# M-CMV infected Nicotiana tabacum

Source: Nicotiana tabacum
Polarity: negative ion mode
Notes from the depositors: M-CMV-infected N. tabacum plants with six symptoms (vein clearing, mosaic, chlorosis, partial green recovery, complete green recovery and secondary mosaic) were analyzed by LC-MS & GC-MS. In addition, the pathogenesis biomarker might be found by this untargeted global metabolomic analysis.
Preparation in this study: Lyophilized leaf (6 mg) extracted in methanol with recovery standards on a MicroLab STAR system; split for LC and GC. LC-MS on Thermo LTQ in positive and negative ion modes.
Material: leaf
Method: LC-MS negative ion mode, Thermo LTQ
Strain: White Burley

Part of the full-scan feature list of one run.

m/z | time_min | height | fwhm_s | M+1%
326.4 | 4.26 | 1.1e3 | 4 | -
352.5 | 4.26 | 5.5e2 | 5 | -
821.4 | 4.27 | 2.1e3 | 3 | 58
178.3 | 4.27 | 1.2e3 | 3 | -
315.0 | 4.27 | 1.1e3 | 10 | -
834.4 | 4.27 | 9.0e2 | 4 | -
272.4 | 4.27 | 7.6e2 | 7 | -
416.9 | 4.27 | 7.4e2 | 5 | -
517.5 | 4.27 | 7.0e2 | 4 | 52
689.4 | 4.27 | 6.4e2 | 3 | 61
406.3 | 4.27 | 6.2e2 | 3 | -
428.2 | 4.27 | 6.0e2 | 3 | -
206.3 | 4.27 | 5.9e2 | 6 | -
873.0 | 4.27 | 5.9e2 | 5 | -
344.3 | 4.27 | 5.3e2 | 8 | -
833.5 | 4.27 | 5.2e2 | 6 | -
618.5 | 4.28 | 1.4e3 | 3 | 32
132.1 | 4.28 | 1.3e3 | 64 | -
426.1 | 4.28 | 1.3e3 | 3 | 40
577.3 | 4.28 | 8.6e2 | 3 | -
873.3 | 4.28 | 7.3e2 | 16 | -
432.6 | 4.28 | 5.7e2 | 5 | -
259.1 | 4.29 | 5.3e2 | 12 | -
348.1 | 4.30 | 1.2e3 | 3 | -
334.7 | 4.30 | 9.6e2 | 7 | -
770.6 | 4.30 | 9.0e2 | 3 | 58
501.1 | 4.30 | 6.9e2 | 5 | -
706.3 | 4.30 | 6.1e2 | 11 | -
451.3 | 4.30 | 2.9e3 | 2 | 36
541.3 | 4.30 | 1.2e3 | 2 | -
343.2 | 4.30 | 7.8e2 | 5 | -
510.4 | 4.30 | 7.2e2 | 2 | -
551.2 | 4.30 | 6.8e2 | 2 | -
500.8 | 4.30 | 5.7e2 | 7 | -
476.5 | 4.30 | 5.4e2 | 7 | -
503.0 | 4.30 | 5.3e2 | 9 | -
553.4 | 4.30 | 5.3e2 | 2 | -
989.2 | 4.30 | 5.3e2 | 4 | -
511.4 | 4.30 | 5.2e2 | 9 | -
967.3 | 4.31 | 3.9e3 | 2 | 60
250.3 | 4.31 | 1.7e3 | 7 | -
324.3 | 4.31 | 9.9e2 | 4 | -
498.3 | 4.31 | 8.4e2 | 3 | -
499.4 | 4.31 | 6.7e2 | 3 | -
534.7 | 4.31 | 6.4e2 | 4 | -
287.2 | 4.31 | 6.2e2 | 8 | -
375.1 | 4.31 | 5.6e2 | 4 | -
356.9 | 4.32 | 1.1e3 | 6 | -
966.7 | 4.32 | 9.9e2 | 3 | -
657.3 | 4.32 | 5.6e2 | 3 | -
643.3 | 4.33 | 2.7e3 | 2 | 57
313.1 | 4.33 | 8.9e2 | 10 | -
517.3 | 4.33 | 7.9e2 | 4 | -
642.7 | 4.33 | 7.6e2 | 4 | -
512.3 | 4.33 | 5.7e2 | 3 | -
338.3 | 4.34 | 7.5e2 | 4 | -
548.7 | 4.34 | 6.7e2 | 4 | -
385.1 | 4.34 | 6.6e2 | 9 | -
461.3 | 4.34 | 6.2e2 | 13 | -
513.3 | 4.34 | 5.4e2 | 4 | -
419.0 | 4.34 | 5.4e2 | 8 | -
339.2 | 4.34 | 5.3e2 | 7 | -
146.0 | 4.35 | 4.6e3 | 13 | -
383.0 | 4.35 | 2.3e3 | 2 | -
470.8 | 4.35 | 2.3e3 | 3 | 42
569.0 | 4.35 | 9.6e2 | 7 | -
348.5 | 4.35 | 5.9e2 | 4 | -
373.2 | 4.35 | 1.7e3 | 3 | -
445.3 | 4.35 | 1.0e3 | 8 | -
239.0 | 4.35 | 9.9e2 | 18 | -
535.3 | 4.35 | 7.3e2 | 13 | -
309.1 | 4.35 | 6.6e2 | 10 | -
661.0 | 4.35 | 5.9e2 | 4 | 69
398.2 | 4.35 | 5.8e2 | 3 | -
607.3 | 4.36 | 7.1e2 | 4 | 63
208.1 | 4.36 | 5.8e2 | 25 | -
630.2 | 4.36 | 5.6e2 | 4 | -
371.1 | 4.37 | 3.7e3 | 2 | 20
349.2 | 4.37 | 2.9e3 | 3 | -
835.4 | 4.37 | 2.5e3 | 2 | 51
715.1 | 4.37 | 2.2e3 | 2 | -
819.4 | 4.37 | 9.4e2 | 4 | -
687.5 | 4.37 | 6.7e2 | 8 | -
717.2 | 4.37 | 6.6e2 | 5 | -
361.3 | 4.37 | 6.1e2 | 31 | -
663.5 | 4.37 | 5.5e2 | 8 | -
382.2 | 4.37 | 5.4e2 | 4 | -
761.3 | 4.38 | 1.4e3 | 4 | 44
178.2 | 4.38 | 1.3e3 | 6 | -
368.2 | 4.38 | 7.4e2 | 6 | -
554.4 | 4.38 | 5.8e2 | 4 | -
684.4 | 4.38 | 5.7e2 | 4 | -
613.1 | 4.38 | 5.6e2 | 4 | -
206.2 | 4.38 | 5.3e2 | 3 | -
367.2 | 4.39 | 1.4e3 | 3 | -
399.2 | 4.39 | 9.1e2 | 3 | -
579.4 | 4.39 | 8.2e2 | 3 | -
726.6 | 4.39 | 7.8e2 | 8 | 56
745.4 | 4.39 | 6.9e2 | 2 | -
662.4 | 4.39 | 6.1e2 | 3 | -
705.6 | 4.39 | 5.9e2 | 4 | -
777.4 | 4.39 | 5.4e2 | 4 | -
885.6 | 4.39 | 5.4e2 | 4 | -
365.0 | 4.39 | 4.1e3 | 2 | 18
681.4 | 4.39 | 3.6e3 | 3 | -
435.0 | 4.39 | 2.2e3 | 3 | 27
703.6 | 4.39 | 1.5e3 | 2 | -
392.4 | 4.39 | 1.3e3 | 8 | -
842.3 | 4.39 | 1.2e3 | 3 | -
457.3 | 4.39 | 1.1e3 | 2 | -
448.7 | 4.39 | 1.0e3 | 3 | -
725.3 | 4.39 | 9.5e2 | 4 | -
747.6 | 4.39 | 7.3e2 | 3 | -
624.6 | 4.39 | 5.8e2 | 2 | -
580.5 | 4.39 | 5.5e2 | 4 | -
685.1 | 4.39 | 5.2e2 | 5 | -
640.4 | 4.39 | 5.2e2 | 9 | -
731.0 | 4.40 | 5.5e2 | 7 | -
671.4 | 4.41 | 2.0e3 | 3 | 49
565.2 | 4.41 | 8.8e2 | 4 | -
669.4 | 4.41 | 7.7e2 | 4 | -
540.4 | 4.41 | 6.8e2 | 8 | -
889.4 | 4.41 | 5.9e2 | 4 | 56
670.4 | 4.41 | 5.7e2 | 12 | -
951.3 | 4.41 | 5.6e2 | 6 | -
868.6 | 4.41 | 5.1e2 | 3 | -
401.3 | 4.42 | 4.7e3 | 1 | -
847.3 | 4.42 | 4.0e3 | 2 | 44
869.4 | 4.42 | 1.7e3 | 2 | 58
425.3 | 4.42 | 1.5e3 | 2 | -
402.0 | 4.42 | 1.1e3 | 4 | -
891.4 | 4.42 | 9.7e2 | 3 | 38
237.1 | 4.42 | 8.1e2 | 7 | -
581.3 | 4.42 | 5.9e2 | 13 | -
511.4 | 4.42 | 5.5e2 | 4 | -
971.6 | 4.42 | 5.4e2 | 5 | -
390.2 | 4.43 | 4.0e3 | 2 | 37
392.2 | 4.43 | 1.4e3 | 6 | -
454.4 | 4.43 | 1.0e3 | 2 | -
570.5 | 4.43 | 6.2e2 | 3 | -
536.6 | 4.43 | 6.1e2 | 3 | -
789.5 | 4.43 | 6.1e2 | 8 | 54
326.4 | 4.43 | 5.1e2 | 5 | -
715.1 | 4.44 | 2.6e3 | 2 | 30
301.2 | 4.44 | 1.6e3 | 3 | -
363.3 | 4.44 | 1.4e3 | 2 | -
465.5 | 4.44 | 1.4e3 | 3 | -
232.1 | 4.44 | 1.3e3 | 38 | -
415.2 | 4.44 | 7.8e2 | 17 | -
629.3 | 4.44 | 5.4e2 | 8 | -
474.2 | 4.44 | 4.6e3 | 2 | 40
362.3 | 4.44 | 3.3e3 | 2 | -
508.2 | 4.44 | 2.2e3 | 3 | 40
510.2 | 4.44 | 1.7e3 | 2 | -
220.4 | 4.44 | 1.0e3 | 5 | -
477.3 | 4.44 | 9.9e2 | 5 | -
961.1 | 4.44 | 9.1e2 | 3 | -
619.1 | 4.44 | 7.9e2 | 7 | -
446.2 | 4.44 | 6.9e2 | 3 | -
641.4 | 4.44 | 6.5e2 | 4 | -
503.1 | 4.44 | 5.5e2 | 5 | -
437.1 | 4.45 | 1.8e3 | 2 | 28
476.2 | 4.45 | 1.7e3 | 3 | -
706.8 | 4.45 | 8.9e2 | 3 | -
375.2 | 4.45 | 8.8e2 | 3 | -
350.7 | 4.45 | 7.9e2 | 3 | -
723.4 | 4.45 | 7.5e2 | 3 | -
538.4 | 4.45 | 6.8e2 | 12 | -
658.5 | 4.45 | 6.3e2 | 4 | -
471.3 | 4.45 | 5.7e2 | 7 | -
389.1 | 4.46 | 7.6e2 | 8 | -
531.3 | 4.46 | 5.5e2 | 5 | -
771.2 | 4.46 | 5.1e2 | 3 | -
395.2 | 4.47 | 2.3e3 | 2 | -
623.4 | 4.47 | 8.9e2 | 2 | -
479.1 | 4.47 | 6.6e2 | 6 | -
493.3 | 4.48 | 1.7e3 | 2 | 29
478.1 | 4.48 | 1.3e3 | 2 | -
248.1 | 4.48 | 9.5e2 | 4 | -
305.2 | 4.48 | 7.2e2 | 3 | -
387.0 | 4.48 | 6.8e2 | 9 | -
447.3 | 4.48 | 5.6e2 | 14 | -
574.6 | 4.48 | 5.6e2 | 5 | -
296.3 | 4.48 | 5.4e2 | 11 | -
307.2 | 4.48 | 1.5e3 | 3 | -
314.8 | 4.48 | 1.0e3 | 7 | -
287.1 | 4.48 | 7.2e2 | 10 | -
569.3 | 4.48 | 7.1e2 | 3 | 56
280.6 | 4.48 | 7.0e2 | 3 | -
625.5 | 4.48 | 6.3e2 | 3 | -
455.2 | 4.48 | 5.7e2 | 6 | -
259.1 | 4.48 | 5.2e2 | 6 | -
499.0 | 4.49 | 9.3e2 | 8 | -
801.5 | 4.49 | 8.9e2 | 2 | -
431.2 | 4.49 | 6.4e2 | 6 | -
365.6 | 4.49 | 5.3e2 | 2 | -
673.1 | 4.49 | 5.3e2 | 4 | -
404.2 | 4.49 | 5.2e2 | 7 | -
787.7 | 4.49 | 5.2e2 | 8 | 73
675.3 | 4.50 | 6.7e2 | 4 | -
564.2 | 4.50 | 5.6e2 | 8 | -
487.1 | 4.50 | 5.4e2 | 19 | -
679.3 | 4.50 | 5.3e2 | 12 | -
590.2 | 4.50 | 5.1e2 | 6 | -
546.9 | 4.51 | 1.0e3 | 3 | -
364.9 | 4.51 | 8.0e2 | 1 | -
646.4 | 4.51 | 6.8e2 | 5 | -
631.3 | 4.51 | 6.2e2 | 6 | -
585.3 | 4.51 | 6.1e2 | 6 | -
368.8 | 4.51 | 5.9e2 | 4 | -
501.1 | 4.51 | 5.2e2 | 9 | -
328.5 | 4.52 | 1.1e3 | 7 | -
336.1 | 4.52 | 7.1e2 | 4 | -
347.1 | 4.52 | 6.2e2 | 8 | -
536.4 | 4.52 | 5.1e2 | 6 | -
474.2 | 4.53 | 1.9e3 | 2 | -
409.3 | 4.53 | 1.7e3 | 2 | 41
416.9 | 4.53 | 7.8e2 | 3 | -
348.4 | 4.53 | 7.2e2 | 8 | -
516.6 | 4.53 | 7.1e2 | 6 | -
140.1 | 4.53 | 6.2e2 | 23 | -
479.5 | 4.53 | 5.4e2 | 4 | -
309.2 | 4.53 | 2.4e3 | 4 | -
263.2 | 4.53 | 9.6e2 | 3 | -
460.3 | 4.53 | 7.8e2 | 4 | -
621.4 | 4.53 | 6.9e2 | 4 | -
378.6 | 4.53 | 6.2e2 | 4 | -
390.0 | 4.53 | 6.0e2 | 7 | -
489.1 | 4.53 | 5.3e2 | 3 | -
373.1 | 4.54 | 1.3e3 | 5 | 35
473.3 | 4.54 | 1.1e3 | 2 | -
334.5 | 4.54 | 9.6e2 | 6 | -
321.3 | 4.54 | 5.7e2 | 10 | -
601.1 | 4.54 | 5.2e2 | 5 | -
325.3 | 4.55 | 4.8e3 | 2 | 28
323.2 | 4.55 | 2.7e3 | 2 | -
771.4 | 4.55 | 1.3e3 | 3 | -
472.4 | 4.55 | 1.1e3 | 3 | -
519.4 | 4.55 | 9.8e2 | 11 | -
361.2 | 4.55 | 8.3e2 | 3 | -
352.8 | 4.55 | 6.1e2 | 3 | -
520.4 | 4.55 | 6.0e2 | 4 | -
400.3 | 4.55 | 5.5e2 | 8 | -
545.2 | 4.55 | 5.3e2 | 5 | -
615.2 | 4.55 | 5.3e2 | 6 | -
523.1 | 4.56 | 2.7e3 | 2 | 28
440.2 | 4.56 | 1.5e3 | 3 | -
349.2 | 4.56 | 1.4e3 | 3 | -
569.9 | 4.56 | 7.1e2 | 4 | -
544.8 | 4.56 | 7.0e2 | 4 | -
622.3 | 4.57 | 1.8e3 | 2 | -
252.7 | 4.57 | 8.3e2 | 2 | -
322.6 | 4.57 | 6.4e2 | 7 | -
441.1 | 4.58 | 9.4e2 | 2 | -
499.3 | 4.58 | 7.3e2 | 3 | -
483.2 | 4.58 | 7.0e2 | 4 | -
723.4 | 4.58 | 5.4e2 | 6 | -
559.2 | 4.58 | 5.3e2 | 3 | -
491.2 | 4.58 | 5.3e2 | 14 | -
357.3 | 4.58 | 2.5e3 | 2 | 20
385.3 | 4.58 | 1.6e3 | 2 | -
305.2 | 4.58 | 9.1e2 | 2 | -
442.1 | 4.58 | 6.9e2 | 2 | -
419.2 | 4.58 | 6.0e2 | 12 | -
394.2 | 4.58 | 5.8e2 | 5 | -
341.3 | 4.59 | 2.5e3 | 3 | 24
160.3 | 4.59 | 1.7e3 | 19 | -
383.2 | 4.59 | 1.4e3 | 3 | -
453.4 | 4.59 | 1.1e3 | 2 | -
307.4 | 4.59 | 8.9e2 | 4 | -
278.5 | 4.59 | 7.1e2 | 19 | -
421.2 | 4.59 | 6.6e2 | 8 | -
697.1 | 4.59 | 6.4e2 | 10 | -
777.3 | 4.59 | 5.6e2 | 3 | -
144.3 | 4.60 | 3.6e3 | 17 | -
291.2 | 4.60 | 6.9e2 | 7 | -
436.6 | 4.60 | 5.4e2 | 8 | -
659.2 | 4.61 | 6.9e2 | 2 | -
368.3 | 4.61 | 6.9e2 | 19 | -
564.6 | 4.61 | 5.5e2 | 5 | -
616.8 | 4.61 | 5.2e2 | 3 | -
582.8 | 4.62 | 3.7e3 | 4 | 34
153.1 | 4.62 | 2.1e3 | 7 | -
308.5 | 4.62 | 1.3e3 | 3 | -
265.0 | 4.62 | 1.3e3 | 18 | 30
539.4 | 4.62 | 1.2e3 | 2 | -
359.1 | 4.62 | 8.3e2 | 5 | -
525.0 | 4.62 | 7.9e2 | 5 | -
326.2 | 4.62 | 5.8e2 | 6 | -
459.2 | 4.62 | 5.6e2 | 5 | -
432.5 | 4.62 | 5.2e2 | 3 | -
583.1 | 4.62 | 2.8e3 | 3 | 45
578.5 | 4.62 | 1.6e3 | 3 | -
433.4 | 4.62 | 1.2e3 | 3 | 35
86.2 | 4.62 | 1.1e3 | 8 | -
372.2 | 4.62 | 7.0e2 | 11 | -
206.3 | 4.62 | 6.2e2 | 16 | -
605.4 | 4.62 | 5.4e2 | 6 | -
645.7 | 4.62 | 5.2e2 | 7 | -
688.4 | 4.62 | 5.1e2 | 7 | -
601.2 | 4.63 | 1.3e3 | 2 | 35
370.7 | 4.63 | 9.8e2 | 6 | -
498.2 | 4.63 | 5.6e2 | 4 | -
625.2 | 4.63 | 5.4e2 | 9 | -
485.1 | 4.63 | 5.2e2 | 10 | -
405.1 | 4.64 | 7.6e2 | 24 | -
386.6 | 4.64 | 7.1e2 | 8 | -
729.2 | 4.64 | 5.8e2 | 6 | -
718.4 | 4.64 | 5.4e2 | 3 | -
84.1 | 4.64 | 5.1e2 | 50 | -
288.7 | 4.65 | 1.0e3 | 3 | -
361.2 | 4.65 | 7.5e2 | 5 | -
507.1 | 4.65 | 5.7e2 | 4 | -
323.2 | 4.66 | 2.5e3 | 2 | 31
384.6 | 4.66 | 1.0e3 | 4 | -
272.5 | 4.66 | 8.7e2 | 10 | -
537.2 | 4.66 | 8.2e2 | 4 | -
349.3 | 4.66 | 6.4e2 | 4 | -
492.4 | 4.66 | 5.9e2 | 6 | -
536.3 | 4.66 | 5.8e2 | 4 | -
174.2 | 4.67 | 2.8e3 | 2 | -
641.3 | 4.67 | 1.4e3 | 2 | 51
536.9 | 4.67 | 1.0e3 | 6 | 50
546.3 | 4.67 | 5.1e2 | 6 | -
747.4 | 4.67 | 1.3e3 | 2 | -
252.8 | 4.67 | 1.2e3 | 3 | -
369.2 | 4.67 | 8.9e2 | 2 | -
388.7 | 4.67 | 6.8e2 | 7 | -
348.3 | 4.67 | 5.2e2 | 10 | -
699.0 | 4.68 | 4.0e3 | 2 | -
367.2 | 4.68 | 8.7e2 | 15 | -
597.4 | 4.68 | 8.3e2 | 8 | -
441.0 | 4.68 | 7.1e2 | 7 | -
240.2 | 4.68 | 5.6e2 | 25 | -
600.6 | 4.68 | 5.5e2 | 7 | -
481.2 | 4.68 | 5.4e2 | 6 | -
555.3 | 4.69 | 4.4e3 | 2 | 30
209.1 | 4.69 | 3.3e3 | 2 | 22
239.0 | 4.69 | 1.9e3 | 3 | -
370.5 | 4.69 | 1.0e3 | 3 | -
577.4 | 4.69 | 8.7e2 | 4 | -
698.4 | 4.69 | 8.7e2 | 4 | -
665.5 | 4.69 | 7.9e2 | 3 | 46
351.3 | 4.69 | 7.7e2 | 8 | -
667.3 | 4.69 | 7.4e2 | 7 | -
573.0 | 4.69 | 6.1e2 | 2 | -
705.3 | 4.69 | 5.8e2 | 5 | -
477.3 | 4.69 | 5.5e2 | 7 | -
359.2 | 4.69 | 5.5e2 | 4 | -
228.9 | 4.70 | 3.2e3 | 46 | -
282.5 | 4.70 | 1.0e3 | 4 | -
357.5 | 4.70 | 9.1e2 | 7 | -
563.4 | 4.70 | 7.8e2 | 15 | -
417.1 | 4.70 | 7.5e2 | 12 | -
358.2 | 4.70 | 6.2e2 | 10 | -
604.7 | 4.70 | 5.3e2 | 14 | -
453.3 | 4.71 | 1.6e3 | 2 | -
334.9 | 4.71 | 1.2e3 | 14 | -
454.3 | 4.71 | 9.7e2 | 2 | -
375.1 | 4.71 | 8.1e2 | 3 | -
321.1 | 4.71 | 7.2e2 | 3 | -
459.2 | 4.71 | 6.6e2 | 2 | -
669.0 | 4.71 | 5.3e2 | 3 | -
264.3 | 4.72 | 1.6e3 | 8 | -
262.2 | 4.72 | 1.1e3 | 3 | -
565.3 | 4.72 | 1.0e3 | 3 | -
371.2 | 4.72 | 8.7e2 | 8 | -
500.2 | 4.72 | 6.7e2 | 4 | -
419.2 | 4.72 | 6.4e2 | 5 | -
268.3 | 4.72 | 6.1e2 | 9 | -
435.2 | 4.72 | 5.9e2 | 9 | -
818.5 | 4.72 | 5.6e2 | 7 | -
607.2 | 4.72 | 5.4e2 | 5 | -
591.2 | 4.72 | 1.3e3 | 3 | 34
737.0 | 4.72 | 1.2e3 | 2 | -
525.1 | 4.72 | 1.2e3 | 2 | -
671.3 | 4.72 | 1.1e3 | 2 | -
212.2 | 4.72 | 1.0e3 | 10 | -
645.4 | 4.72 | 9.2e2 | 8 | -
521.1 | 4.72 | 9.1e2 | 5 | -
524.3 | 4.72 | 7.8e2 | 9 | -
697.1 | 4.72 | 7.0e2 | 8 | -
599.4 | 4.72 | 6.9e2 | 7 | -
581.4 | 4.72 | 6.7e2 | 4 | -
683.6 | 4.72 | 5.9e2 | 8 | -
192.1 | 4.72 | 5.2e2 | 16 | -
547.4 | 4.73 | 1.9e3 | 2 | -
333.4 | 4.73 | 1.6e3 | 4 | -
499.4 | 4.73 | 1.2e3 | 5 | -
549.2 | 4.73 | 1.0e3 | 3 | 47
526.2 | 4.73 | 8.0e2 | 10 | -
402.0 | 4.73 | 7.3e2 | 10 | -
108.1 | 4.73 | 7.1e2 | 37 | -
643.1 | 4.73 | 5.9e2 | 4 | -
805.8 | 4.73 | 5.9e2 | 4 | -
649.1 | 4.73 | 5.5e2 | 8 | -
663.6 | 4.73 | 5.2e2 | 8 | -
586.4 | 4.74 | 1.8e3 | 2 | -
714.6 | 4.74 | 1.5e3 | 5 | -
261.2 | 4.74 | 1.1e3 | 3 | -
